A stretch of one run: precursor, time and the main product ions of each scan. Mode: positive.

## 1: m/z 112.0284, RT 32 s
mass: 112.0276 | ab: 82
mass: 108.0172 | ab: 9
mass: 99.0212 | ab: 100
mass: 94.0217 | ab: 13
mass: 93.0202 | ab: 72
mass: 92.9702 | ab: 7
mass: 90.0179 | ab: 17
mass: 86.9762 | ab: 9
mass: 84.0164 | ab: 30
mass: 81.0084 | ab: 9

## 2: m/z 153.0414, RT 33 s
mass: 153.0404 | ab: 100
mass: 138.1046 | ab: 3
mass: 136.0131 | ab: 12
mass: 135.0355 | ab: 2
mass: 130.0193 | ab: 3
mass: 127.0325 | ab: 3
mass: 110.0343 | ab: 11
mass: 93.0233 | ab: 2
mass: 90.0639 | ab: 2
mass: 84.0189 | ab: 4

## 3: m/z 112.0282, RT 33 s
mass: 112.0280 | ab: 95
mass: 106.0280 | ab: 5
mass: 103.0215 | ab: 5
mass: 99.0205 | ab: 33
mass: 97.0230 | ab: 5
mass: 93.0210 | ab: 100
mass: 90.0166 | ab: 15
mass: 84.0157 | ab: 19
mass: 75.0091 | ab: 9
mass: 74.9765 | ab: 5

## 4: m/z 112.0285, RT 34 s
mass: 112.0282 | ab: 83
mass: 106.0236 | ab: 18
mass: 102.0262 | ab: 8
mass: 99.0208 | ab: 52
mass: 98.0207 | ab: 8
mass: 94.0234 | ab: 12
mass: 93.0220 | ab: 100
mass: 84.0148 | ab: 61
mass: 75.0448 | ab: 8
mass: 75.0107 | ab: 14

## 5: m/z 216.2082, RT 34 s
mass: 216.2050 | ab: 100
mass: 199.0874 | ab: 12
mass: 195.0465 | ab: 12
mass: 193.1004 | ab: 12
mass: 138.1000 | ab: 15
mass: 130.0876 | ab: 16
mass: 128.1048 | ab: 43
mass: 117.0732 | ab: 11
mass: 116.0713 | ab: 20
mass: 89.0944 | ab: 12

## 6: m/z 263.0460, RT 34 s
mass: 263.0430 | ab: 15
mass: 246.1334 | ab: 100
mass: 228.1228 | ab: 25
mass: 218.1362 | ab: 12
mass: 201.1310 | ab: 6
mass: 200.1287 | ab: 57
mass: 189.0047 | ab: 11
mass: 182.1165 | ab: 21
mass: 131.0582 | ab: 18
mass: 126.0523 | ab: 7

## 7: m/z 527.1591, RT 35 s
mass: 447.8549 | ab: 9
mass: 314.0605 | ab: 9
mass: 285.1093 | ab: 10
mass: 276.0795 | ab: 20
mass: 275.0750 | ab: 100
mass: 273.1192 | ab: 9
mass: 272.1075 | ab: 19
mass: 226.9878 | ab: 9
mass: 159.0275 | ab: 68
mass: 137.0478 | ab: 17

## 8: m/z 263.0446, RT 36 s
mass: 263.0427 | ab: 29
mass: 246.1334 | ab: 100
mass: 228.1213 | ab: 25
mass: 218.1382 | ab: 24
mass: 200.1265 | ab: 56
mass: 189.0065 | ab: 15
mass: 182.1200 | ab: 17
mass: 170.9955 | ab: 20
mass: 131.0592 | ab: 13
mass: 86.0978 | ab: 15

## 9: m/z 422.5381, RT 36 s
mass: 368.8822 | ab: 91
mass: 351.9645 | ab: 81
mass: 349.0435 | ab: 55
mass: 336.1130 | ab: 69
mass: 331.9597 | ab: 66
mass: 229.9270 | ab: 57
mass: 209.9819 | ab: 60
mass: 167.0238 | ab: 100
mass: 149.0112 | ab: 71
mass: 118.0283 | ab: 57

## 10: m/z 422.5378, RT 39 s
mass: 394.1002 | ab: 82
mass: 377.0261 | ab: 68
mass: 367.0237 | ab: 80
mass: 332.9579 | ab: 65
mass: 250.9860 | ab: 70
mass: 243.9354 | ab: 75
mass: 229.9235 | ab: 65
mass: 223.0494 | ab: 67
mass: 149.0126 | ab: 100
mass: 131.0000 | ab: 82

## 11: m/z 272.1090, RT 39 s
mass: 272.1100 | ab: 100
mass: 270.1517 | ab: 8
mass: 227.0959 | ab: 7
mass: 211.0592 | ab: 6
mass: 199.0073 | ab: 5
mass: 179.1108 | ab: 5
mass: 163.0160 | ab: 5
mass: 153.0456 | ab: 6
mass: 134.9929 | ab: 5
mass: 127.0345 | ab: 7

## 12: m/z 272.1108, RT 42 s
mass: 272.1106 | ab: 100
mass: 270.1618 | ab: 8
mass: 256.0769 | ab: 7
mass: 248.1530 | ab: 7
mass: 238.9168 | ab: 9
mass: 217.0007 | ab: 7
mass: 215.1463 | ab: 10
mass: 166.0889 | ab: 9
mass: 136.0752 | ab: 8
mass: 125.0597 | ab: 7

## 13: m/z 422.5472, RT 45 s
mass: 377.0209 | ab: 90
mass: 363.1285 | ab: 49
mass: 349.0304 | ab: 46
mass: 284.9811 | ab: 45
mass: 167.0204 | ab: 79
mass: 149.0111 | ab: 63
mass: 130.9970 | ab: 64
mass: 127.0496 | ab: 100
mass: 120.0843 | ab: 46
mass: 96.0536 | ab: 47

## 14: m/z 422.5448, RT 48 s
mass: 377.0175 | ab: 100
mass: 349.1974 | ab: 39
mass: 331.9601 | ab: 52
mass: 242.1054 | ab: 57
mass: 182.0806 | ab: 37
mass: 167.0244 | ab: 39
mass: 149.0174 | ab: 36
mass: 131.0006 | ab: 65
mass: 104.9864 | ab: 81
mass: 88.0727 | ab: 38

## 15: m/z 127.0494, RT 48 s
mass: 127.0507 | ab: 100
mass: 110.0231 | ab: 12
mass: 84.9584 | ab: 11
mass: 84.0443 | ab: 9

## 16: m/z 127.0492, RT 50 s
mass: 127.0495 | ab: 100
mass: 116.9667 | ab: 5
mass: 110.0228 | ab: 16
mass: 109.0440 | ab: 16
mass: 84.9598 | ab: 6

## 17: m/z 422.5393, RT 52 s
mass: 417.3367 | ab: 45
mass: 377.0186 | ab: 92
mass: 373.9826 | ab: 32
mass: 292.0424 | ab: 33
mass: 220.1235 | ab: 50
mass: 204.9750 | ab: 32
mass: 171.0186 | ab: 32
mass: 167.0294 | ab: 38
mass: 149.0129 | ab: 68
mass: 131.0002 | ab: 100

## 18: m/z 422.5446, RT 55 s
mass: 397.0237 | ab: 66
mass: 384.0992 | ab: 63
mass: 377.9629 | ab: 53
mass: 377.0136 | ab: 61
mass: 252.9064 | ab: 50
mass: 246.9210 | ab: 54
mass: 185.0351 | ab: 53
mass: 149.0123 | ab: 100
mass: 131.0047 | ab: 91
mass: 82.9801 | ab: 59

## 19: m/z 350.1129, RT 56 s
mass: 350.1156 | ab: 21
mass: 348.1328 | ab: 20
mass: 334.1616 | ab: 18
mass: 303.1121 | ab: 18
mass: 294.0916 | ab: 14
mass: 276.0771 | ab: 100
mass: 236.0792 | ab: 19
mass: 223.0572 | ab: 13
mass: 214.0586 | ab: 15
mass: 200.0652 | ab: 14

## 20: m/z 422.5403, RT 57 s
mass: 386.0263 | ab: 36
mass: 377.0220 | ab: 86
mass: 324.8700 | ab: 31
mass: 285.2622 | ab: 28
mass: 274.9310 | ab: 36
mass: 261.0847 | ab: 32
mass: 202.1082 | ab: 25
mass: 165.9882 | ab: 27
mass: 149.0127 | ab: 100
mass: 112.9874 | ab: 25

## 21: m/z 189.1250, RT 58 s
mass: 174.9806 | ab: 11
mass: 171.1100 | ab: 11
mass: 167.0262 | ab: 10
mass: 159.9694 | ab: 9
mass: 143.1162 | ab: 100
mass: 132.1023 | ab: 88
mass: 132.0704 | ab: 10
mass: 119.9056 | ab: 9
mass: 116.0683 | ab: 9
mass: 86.0981 | ab: 74

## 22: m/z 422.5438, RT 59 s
mass: 421.0157 | ab: 31
mass: 377.0179 | ab: 50
mass: 376.9785 | ab: 45
mass: 351.9667 | ab: 59
mass: 331.9521 | ab: 39
mass: 311.9523 | ab: 40
mass: 207.9936 | ab: 32
mass: 167.0238 | ab: 100
mass: 151.0060 | ab: 32
mass: 149.0159 | ab: 64

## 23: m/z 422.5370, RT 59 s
mass: 377.0090 | ab: 56
mass: 291.9591 | ab: 32
mass: 288.9292 | ab: 33
mass: 246.0006 | ab: 28
mass: 236.9592 | ab: 29
mass: 230.1157 | ab: 37
mass: 204.9767 | ab: 32
mass: 178.0000 | ab: 28
mass: 151.0428 | ab: 27
mass: 149.0136 | ab: 100

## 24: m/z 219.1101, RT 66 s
mass: 219.1106 | ab: 100
mass: 217.1036 | ab: 90
mass: 197.1356 | ab: 18
mass: 195.0164 | ab: 35
mass: 177.0094 | ab: 14
mass: 163.0534 | ab: 14
mass: 142.0886 | ab: 21
mass: 131.0019 | ab: 13
mass: 130.0488 | ab: 21
mass: 120.0156 | ab: 15

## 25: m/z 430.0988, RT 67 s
mass: 339.0516 | ab: 19
mass: 338.0605 | ab: 100
mass: 282.0242 | ab: 45
mass: 264.0178 | ab: 13
mass: 254.0313 | ab: 18
mass: 246.0054 | ab: 18
mass: 237.0299 | ab: 14
mass: 218.0156 | ab: 16
mass: 181.0062 | ab: 11
mass: 162.0560 | ab: 12

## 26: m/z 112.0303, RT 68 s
mass: 112.0284 | ab: 100
mass: 103.0224 | ab: 4
mass: 99.0210 | ab: 26
mass: 97.0234 | ab: 4
mass: 93.0203 | ab: 86
mass: 90.9500 | ab: 4
mass: 90.0101 | ab: 4
mass: 84.0160 | ab: 18
mass: 79.0125 | ab: 5
mass: 75.0458 | ab: 4

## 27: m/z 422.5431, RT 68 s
mass: 397.0332 | ab: 94
mass: 387.0236 | ab: 53
mass: 386.0195 | ab: 54
mass: 377.0226 | ab: 71
mass: 289.3539 | ab: 72
mass: 282.0247 | ab: 100
mass: 228.1175 | ab: 50
mass: 221.0324 | ab: 47
mass: 185.0332 | ab: 68
mass: 149.0074 | ab: 60

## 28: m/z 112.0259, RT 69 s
mass: 112.0296 | ab: 75
mass: 106.0297 | ab: 12
mass: 102.0275 | ab: 6
mass: 99.0201 | ab: 49
mass: 93.0205 | ab: 100
mass: 84.0166 | ab: 34
mass: 81.0105 | ab: 3

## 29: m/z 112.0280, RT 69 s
mass: 112.0291 | ab: 100
mass: 106.0275 | ab: 6
mass: 102.0239 | ab: 5
mass: 100.9917 | ab: 4
mass: 99.0203 | ab: 46
mass: 94.0158 | ab: 3
mass: 93.0207 | ab: 64
mass: 90.0182 | ab: 4
mass: 84.0158 | ab: 27
mass: 75.0099 | ab: 4

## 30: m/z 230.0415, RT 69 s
mass: 230.0423 | ab: 100
mass: 211.0180 | ab: 31
mass: 209.0648 | ab: 56
mass: 193.9880 | ab: 22
mass: 182.9897 | ab: 23
mass: 178.9974 | ab: 23
mass: 148.0721 | ab: 28
mass: 120.0429 | ab: 25
mass: 115.0345 | ab: 21
mass: 85.0663 | ab: 23

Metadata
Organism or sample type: Homo sapiens
Mass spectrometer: maXis
Study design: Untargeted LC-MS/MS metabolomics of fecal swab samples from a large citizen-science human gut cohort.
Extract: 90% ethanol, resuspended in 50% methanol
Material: feces
Clinical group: unhealthy (not otherwise specified)
Project: AmericanGut3K dataset
